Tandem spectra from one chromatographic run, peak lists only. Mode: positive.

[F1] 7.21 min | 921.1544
186.123[999] 273.184[975]
215.142[848] 621.420[836]
302.207[738] 244.164[635]
505.336[618] 99.076[554]
679.458[544] 737.498[532]
117.087[522] 157.122[522]
389.254[477] 331.233[467]
795.540[467] 563.376[462]
233.175[429] 917.686[407]

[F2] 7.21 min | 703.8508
175.132[999] 365.137[825]
117.087[707] 108.083[503]
137.101[335] 115.071[292]
233.174[258] 366.133[238]
166.127[221] 425.308[218]
542.405[201] 224.169[198]
291.220[178] 99.078[174]
367.260[148] 231.154[137]
283.030[127] 465.344[127]

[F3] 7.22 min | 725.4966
725.495[999] 723.475[269]
551.328[257] 663.463[257]
664.452[200] 175.132[169]
723.580[164] 101.092[141]
117.087[113] 685.432[104]
723.865[100] 99.078[98]
607.395[90] 722.581[90]
438.287[86] 263.119[77]
495.263[77] 552.326[77]

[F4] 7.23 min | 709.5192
365.137[999] 175.132[313]
366.142[238] 166.126[224]
117.087[164] 108.083[158]
447.296[145] 215.147[138]
679.454[121] 137.102[118]
115.072[90] 204.156[88]
233.180[84] 371.237[84]
195.143[80] 456.319[75]
707.572[75] 412.376[72]

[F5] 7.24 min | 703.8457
365.138[999] 117.088[615]
175.128[265] 99.076[227]
204.156[171] 157.116[153]
233.176[151] 137.104[143]
166.125[131] 291.215[131]
108.080[119] 366.142[109]
176.139[107] 195.143[103]
337.102[96] 118.088[92]
115.069[86] 175.168[86]

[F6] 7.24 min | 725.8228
725.830[999] 663.451[392]
723.473[193] 563.373[162]
117.090[148] 621.432[145]
383.264[135] 664.461[135]
101.091[131] 551.318[131]
723.569[127] 99.075[125]
607.405[118] 351.225[116]
525.857[116] 685.433[116]
496.325[104] 186.120[102]

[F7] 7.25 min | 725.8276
725.829[999] 663.452[274]
723.480[192] 607.390[134]
664.448[120] 724.172[104]
157.121[89] 383.269[85]
117.088[84] 233.175[76]
267.177[72] 111.076[70]
723.836[69] 175.129[68]
291.210[62] 563.373[61]
108.082[59] 722.877[57]

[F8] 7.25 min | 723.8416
663.462[999] 447.289[300]
551.335[266] 159.132[224]
108.080[219] 383.140[205]
350.906[190] 397.381[190]
525.901[190] 365.147[185]
467.296[185] 699.026[185]
381.932[181] 325.232[176]
364.245[171] 495.256[171]
177.035[166] 415.248[166]

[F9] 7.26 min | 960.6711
960.667[999] 958.691[240]
957.160[171] 115.069[155]
299.204[117] 215.128[106]
239.106[106] 737.496[98]
389.775[90] 958.159[90]
283.160[87] 677.448[87]
177.096[84] 417.042[82]
551.514[79] 729.346[79]
331.727[76] 158.086[73]

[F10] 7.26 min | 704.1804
365.134[999] 117.087[376]
233.175[374] 175.132[332]
87.038[245] 137.100[184]
366.137[184] 99.075[180]
166.123[167] 108.082[138]
115.069[138] 176.128[102]
157.120[86] 587.316[82]
204.149[75] 128.048[73]
101.093[71] 407.296[71]

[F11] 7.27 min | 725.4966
725.496[999] 663.450[455]
723.847[201] 723.477[146]
409.772[116] 305.874[108]
583.891[106] 664.458[101]
117.087[97] 267.179[97]
233.178[86] 708.049[86]
721.021[86] 723.546[83]
175.067[79] 723.598[78]
525.357[74] 619.388[71]

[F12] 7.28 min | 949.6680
946.146[999] 945.634[798]
946.638[546] 215.144[431]
117.086[410] 302.209[363]
273.188[321] 505.341[260]
101.090[244] 737.508[244]
175.129[232] 360.246[232]
157.121[227] 387.229[227]
272.180[223] 947.156[199]
186.125[188] 185.115[160]

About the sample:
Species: Homo sapiens
Acquired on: maXis
Run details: material: skin; clinical group: healthy
Study: DrugMetabolism
